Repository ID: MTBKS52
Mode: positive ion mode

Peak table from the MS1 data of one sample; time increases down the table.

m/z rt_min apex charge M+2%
135.952 0.67 1.1e1 - -
130.023 0.69 2.0e1 - -
524.911 0.70 5.7e1 - -
412.930 0.70 5.7e1 - -
556.863 0.70 4.6e1 - -
411.930 0.70 4.5e1 - -
441.879 0.70 4.4e1 - -
452.911 0.70 3.7e1 - -
558.852 0.70 3.4e1 - -
611.896 0.70 3.4e1 - -
451.911 0.70 3.3e1 - -
133.003 0.70 3.2e1 - -
301.907 0.70 3.2e1 - -
613.884 0.70 3.1e1 - -
232.932 0.70 2.3e1 - -
703.792 0.70 2.2e1 - -
868.835 0.70 2.1e1 - -
302.907 0.70 2.0e1 - -
725.872 0.70 1.5e1 - -
770.839 0.70 1.0e1 - -
100.027 0.71 4.9e1 - -
123.046 0.71 4.3e1 - -
300.911 0.71 4.2e1 - -
256.948 0.71 3.9e1 - -
674.843 0.71 3.9e1 - -
496.915 0.71 3.6e1 - -
702.801 0.71 3.6e1 - -
528.892 0.71 3.5e1 - -
244.877 0.71 3.2e1 - -
755.845 0.71 3.0e1 - -
117.955 0.71 2.6e1 - -
110.267 0.71 2.4e1 - -
683.824 0.71 1.9e1 - -
869.827 0.71 1.9e1 - -
753.873 0.71 1.1e1 - -
296.953 0.72 5.6e1 - -
482.871 0.72 2.6e1 - -
156.023 0.72 1.6e1 - -
450.903 0.73 3.8e1 - -
105.005 0.73 2.5e1 - -
224.910 0.73 2.1e1 - -
285.903 0.73 1.9e1 - -
105.967 0.74 1.4e1 - -
1072.515 0.78 4.3e1 - -
1165.464 0.79 5.7e1 - -
1201.450 0.79 5.6e1 - -
956.553 0.79 5.5e1 - -
1454.349 0.79 5.3e1 - -
1090.493 0.79 5.3e1 - -
1207.443 0.79 5.2e1 - -
1251.422 0.79 4.5e1 - -
1058.479 0.79 4.2e1 - -
1618.287 0.79 3.7e1 - -
120.069 0.85 5.4e1 - -
131.059 0.85 3.8e1 - -
483.959 0.85 2.1e1 - -
118.091 0.86 4.3e1 - -
252.980 0.86 2.6e1 - -
145.057 0.86 1.3e1 - -
203.060 0.87 4.8e1 - -
305.978 0.88 1.3e1 - -
564.223 0.89 2.3e1 - -
396.981 0.89 1.1e1 - -
202.955 0.90 1.4e1 - -
161.098 0.93 4.2e1 - -
448.174 0.93 3.6e1 - -
204.093 0.93 2.5e1 - -
1189.449 0.94 5.0e1 - -
307.109 0.94 4.4e1 - -
157.018 0.94 2.7e1 - -
115.041 0.95 5.2e1 - -
900.212 0.95 5.1e1 - -
1054.320 0.95 4.7e1 - -
112.054 0.95 3.6e1 - -
867.791 0.95 3.4e1 - -
219.104 0.95 3.3e1 - -
1225.368 0.95 2.6e1 - -
456.065 0.95 2.1e1 - -
120.069 0.95 1.9e1 - -
885.264 0.96 5.1e1 - -
696.226 0.96 4.8e1 - -
541.648 0.96 4.2e1 - -
1067.337 0.96 3.8e1 - -
189.045 0.96 3.4e1 - -
525.668 0.96 2.7e1 - -
475.180 0.96 2.3e1 - -
305.145 0.96 2.3e1 - -
143.039 0.96 1.8e1 - -
414.056 0.96 5.3e1 - -
836.140 0.96 5.1e1 - -
174.082 0.96 4.5e1 - -
577.113 0.96 4.2e1 - -
134.049 0.96 3.7e1 - -
370.086 0.96 2.6e1 - -
294.010 0.96 1.8e1 - -
631.162 0.96 1.7e1 - -
337.090 0.97 3.6e1 - -
797.136 0.98 3.0e1 - -
874.089 0.98 2.6e1 - -
1201.276 0.98 2.3e1 - -
553.066 0.98 1.1e1 - -
397.049 0.99 4.2e1 1 -
531.071 0.99 3.5e1 - -
306.010 0.99 2.7e1 - -
838.149 0.99 1.7e1 - -
776.126 1.00 3.2e1 - -
463.071 1.00 1.7e1 - -
517.018 1.01 4.5e1 - -
495.018 1.02 4.9e1 - -
139.042 1.03 1.6e1 - -
530.064 1.03 1.1e1 - -
305.143 1.04 1.7e1 - -
285.915 1.04 1.4e1 - -
233.993 1.04 1.1e1 - -
159.954 1.06 1.7e1 - -
130.970 1.06 1.5e1 - -
494.026 1.06 1.5e1 - -
334.971 1.06 1.5e1 - -
148.064 1.07 3.6e1 - -
205.958 1.07 2.1e1 - -
141.962 1.07 1.9e1 - -
322.975 1.10 2.9e1 - -
264.030 1.10 1.8e1 - -
277.036 1.11 5.6e1 - -
543.142 1.11 2.8e1 - -
189.045 1.11 2.3e1 - -
357.948 1.11 1.0e1 - -
231.982 1.12 1.5e1 - -
261.060 1.14 1.8e1 - -
383.091 1.15 2.3e1 - -
158.966 1.17 2.9e1 - -
101.029 1.18 1.3e1 - -
134.046 1.20 1.1e1 - -
143.962 1.21 1.6e1 - -
277.110 1.23 3.2e1 - -
396.048 1.23 2.2e1 - -
382.096 1.24 1.9e1 - -
152.060 1.26 2.8e1 - -
128.955 1.27 3.4e1 - -
101.024 1.28 1.4e1 - -
148.065 1.29 1.8e1 - -
143.966 1.29 1.4e1 - -
152.064 1.30 2.5e1 - -
112.053 1.30 2.4e1 - -
365.085 1.30 2.3e1 - -
157.019 1.30 2.2e1 - -
115.043 1.30 1.8e1 - -
129.023 1.30 1.7e1 - -
147.088 1.30 1.1e1 - -
161.096 1.31 5.1e1 - -
259.974 1.31 1.6e1 - -
124.042 1.32 2.6e1 - -
189.046 1.35 1.8e1 - -
114.972 1.35 1.5e1 - -
158.967 1.37 4.2e1 - -
186.967 1.38 1.2e1 - -
229.163 1.39 1.1e1 - -
127.041 1.39 1.0e1 - -
128.955 1.40 2.5e1 - -
130.970 1.40 2.1e1 - -
277.037 1.40 3.7e1 - -
322.597 1.41 1.3e1 - -
104.056 1.42 3.3e1 - -
261.062 1.44 2.3e1 - -
277.040 1.45 2.5e1 - -
123.010 1.45 3.2e1 - -
104.113 1.45 1.4e1 - -
347.951 1.45 1.4e1 - -
421.024 1.46 3.0e1 - -
406.154 1.46 3.0e1 - -
228.051 1.46 2.9e1 - -
189.125 1.46 2.1e1 - -
440.992 1.47 3.7e1 - -
187.114 1.47 2.4e1 - -
445.985 1.47 1.4e1 - -
111.011 1.48 5.1e1 - -
346.132 1.48 4.2e1 - -
263.961 1.48 2.1e1 - -
442.981 1.48 1.3e1 - -
215.019 1.49 2.2e1 - -
175.029 1.49 1.8e1 - -
229.159 1.50 5.2e1 - -
256.136 1.51 3.6e1 - -
170.086 1.54 3.4e1 - -
323.091 1.54 3.0e1 - -
313.577 1.54 1.2e1 - -
170.089 1.55 4.1e1 - -
128.953 1.55 3.4e1 - -
515.140 1.55 1.0e1 - -
141.964 1.56 5.0e1 - -
130.972 1.56 3.0e1 - -
385.093 1.56 2.8e1 - -
645.172 1.56 1.1e1 - -
158.968 1.56 4.8e1 - -
130.053 1.56 4.7e1 - -
143.967 1.56 1.0e1 - -
514.138 1.57 4.1e1 - -
643.174 1.58 5.8e1 - -
323.087 1.59 2.8e1 - -
124.052 1.60 3.2e1 - -
121.067 1.60 2.5e1 - -
246.149 1.60 1.3e1 - -
228.972 1.61 2.8e1 - -
166.066 1.62 3.3e1 - -
696.095 1.62 1.0e1 - -
330.066 1.62 2.2e1 - -
186.961 1.62 1.0e1 - -
147.045 1.64 1.6e1 - -
332.138 1.65 4.4e1 - -
114.972 1.66 1.1e1 - -
130.969 1.67 2.8e1 - -
128.956 1.68 3.5e1 - -
130.972 1.69 2.5e1 - -
117.936 1.71 1.4e1 - -
186.964 1.72 1.7e1 - -
135.952 1.72 1.3e1 - -
143.967 1.72 1.1e1 - -
141.963 1.73 5.5e1 - -
117.939 1.76 1.4e1 - -
128.953 1.78 2.9e1 - -
145.931 1.78 1.2e1 - -
202.963 1.83 1.0e1 - -
229.160 1.85 4.9e1 - -
205.041 1.85 1.6e1 - -
123.047 1.86 5.5e1 - -
119.052 1.86 3.5e1 - -
189.003 1.86 1.9e1 - -
298.572 1.87 3.6e1 - -
217.960 1.87 3.2e1 - -
308.591 1.87 1.3e1 - -
189.964 1.88 4.3e1 - -
130.055 1.88 4.1e1 - -
614.182 1.88 3.2e1 - -
213.984 1.88 2.6e1 - -
361.016 1.88 2.5e1 - -
275.568 1.88 2.1e1 2 -
159.033 1.88 1.1e1 - -
130.051 1.89 3.3e1 - -
316.092 1.90 1.8e1 - -
247.133 1.90 1.2e1 - -
322.087 1.91 1.4e1 - -
169.016 1.93 3.7e1 - -
130.052 1.94 1.3e1 - -
229.157 1.96 2.1e1 - -
141.964 1.97 5.0e1 - -
241.160 1.97 2.3e1 - -
128.956 2.00 3.7e1 - -
219.143 2.00 1.4e1 - -
649.229 2.00 1.6e1 - -
153.076 2.01 1.1e1 - -
117.938 2.02 1.0e1 - -
133.111 2.03 3.9e1 - -
111.022 2.03 1.1e1 - -
288.207 2.04 2.2e1 - -
128.953 2.05 3.4e1 - -
284.111 2.05 2.5e1 - -
114.971 2.06 1.6e1 - -
130.970 2.09 3.8e1 - -
141.963 2.12 5.2e1 - -
186.963 2.13 2.2e1 - -
130.013 2.13 1.7e1 - -
145.935 2.16 1.3e1 - -
384.026 2.17 1.2e1 - -
128.955 2.18 4.4e1 - -
261.150 2.18 3.8e1 - -
478.120 2.18 1.9e1 - -
117.947 2.22 1.4e1 - -
117.936 2.22 1.0e1 - -
269.114 2.23 2.2e1 - -
130.972 2.24 3.9e1 - -
112.962 2.24 1.0e1 - -
151.099 2.26 1.4e1 - -
203.143 2.27 4.7e1 - -
158.008 2.29 2.2e1 - -
140.050 2.30 1.5e1 - -
189.128 2.32 2.9e1 - -
186.963 2.32 2.5e1 - -
145.936 2.33 1.1e1 - -
115.967 2.35 1.2e1 - -
286.147 2.35 1.1e1 - -
130.969 2.36 5.4e1 - -
217.159 2.39 2.8e1 - -
130.013 2.39 1.1e1 - -
186.959 2.43 2.1e1 - -
112.018 2.43 1.0e1 - -
117.937 2.44 1.2e1 - -
139.027 2.46 1.1e1 - -
145.936 2.47 1.3e1 - -
102.015 2.48 1.0e1 - -
247.973 2.50 1.1e1 - -
159.972 2.50 1.0e1 - -
110.019 2.54 1.0e1 - -
131.053 2.55 4.3e1 - -
149.063 2.55 2.9e1 - -
107.050 2.55 1.2e1 - -
434.171 2.56 2.3e1 - -
338.110 2.56 2.0e1 - -
111.981 2.59 1.1e1 - -
186.964 2.60 2.8e1 - -
158.008 2.63 2.9e1 - -
115.973 2.63 1.2e1 - -
158.005 2.65 2.5e1 - -
371.014 2.65 2.1e1 - -
422.162 2.65 1.7e1 - -
318.197 2.65 1.4e1 - -
203.143 2.66 3.1e1 - -
114.976 2.66 1.4e1 - -
111.023 2.68 2.3e1 - -
422.169 2.71 2.3e1 - -
404.155 2.71 4.8e1 - -
112.958 2.74 1.4e1 - -
114.969 2.75 1.0e1 - -
158.006 2.77 2.8e1 - -
130.011 2.77 1.3e1 - -
516.246 2.77 1.1e1 - -
117.937 2.77 1.1e1 - -
111.987 2.77 1.4e1 - -
274.181 2.78 1.1e1 - -
186.963 2.82 2.3e1 - -
259.046 2.87 2.3e1 - -
189.126 2.87 1.6e1 - -
145.936 2.87 1.3e1 - -
113.967 2.87 5.5e1 - -
111.021 2.89 2.2e1 - -
231.179 2.90 1.8e1 - -
135.105 2.93 3.0e1 - -
335.111 2.94 1.6e1 - -
114.977 2.95 1.2e1 - -
111.989 2.96 1.4e1 - -
189.059 2.98 1.1e1 - -
130.010 2.98 1.2e1 - -
130.970 3.01 4.4e1 - -
111.984 3.01 1.4e1 - -
102.014 3.01 1.1e1 - -
298.102 3.04 2.6e1 - -
111.022 3.04 2.0e1 - -
112.020 3.04 1.1e1 - -
115.965 3.07 1.2e1 - -
231.177 3.08 3.9e1 - -
450.168 3.09 1.3e1 - -
102.016 3.10 1.1e1 - -
229.159 3.11 3.4e1 - -
114.975 3.13 1.1e1 - -
130.969 3.14 4.5e1 - -
158.007 3.15 2.7e1 - -
192.070 3.20 2.1e1 - -
237.091 3.20 1.1e1 - -
483.054 3.22 3.3e1 - -
307.176 3.24 5.3e1 1 -
141.963 3.24 3.2e1 - -
267.137 3.24 1.8e1 - -
443.029 3.24 1.2e1 - -
599.163 3.24 1.1e1 - -
115.971 3.24 1.0e1 - -
237.132 3.25 2.8e1 - -
102.013 3.25 1.5e1 - -
159.968 3.26 1.4e1 - -
114.969 3.29 1.0e1 - -
359.238 3.30 4.3e1 - -
158.004 3.30 2.8e1 - -
102.015 3.30 1.2e1 - -
110.019 3.31 1.1e1 - -
171.067 3.32 1.8e1 - -
419.117 3.32 1.4e1 - -
261.151 3.33 2.9e1 - -
757.226 3.35 5.6e1 - -
156.974 3.35 1.2e1 - -
730.180 3.37 3.2e1 - -
130.012 3.37 1.0e1 - -
158.009 3.38 2.7e1 - -
115.970 3.40 1.0e1 - -
112.961 3.41 1.5e1 - -
111.986 3.41 1.1e1 - -
552.264 3.41 1.1e1 - -
341.134 3.42 1.0e1 - -
130.971 3.43 5.7e1 - -
141.963 3.43 3.5e1 - -
186.961 3.45 3.2e1 - -
110.021 3.45 1.1e1 - -
145.935 3.46 2.0e1 - -
147.047 3.46 1.0e1 - -
787.232 3.47 4.7e1 - -
128.956 3.48 4.7e1 - -
159.966 3.48 1.0e1 - -
130.013 3.48 1.1e1 - -
156.969 3.50 1.1e1 - -
114.972 3.53 1.0e1 - -
457.110 3.57 1.5e1 - -
112.017 3.57 1.1e1 - -
436.177 3.58 3.1e1 - -
112.959 3.59 1.1e1 - -
635.078 3.60 2.8e1 - -
1215.222 3.60 2.6e1 - -
1214.203 3.60 2.4e1 - -
619.108 3.60 1.2e1 - -
608.116 3.61 4.7e1 - -
436.184 3.61 4.4e1 - -
597.153 3.61 1.8e1 - -
582.807 3.61 1.5e1 - -
693.082 3.63 4.1e1 - -
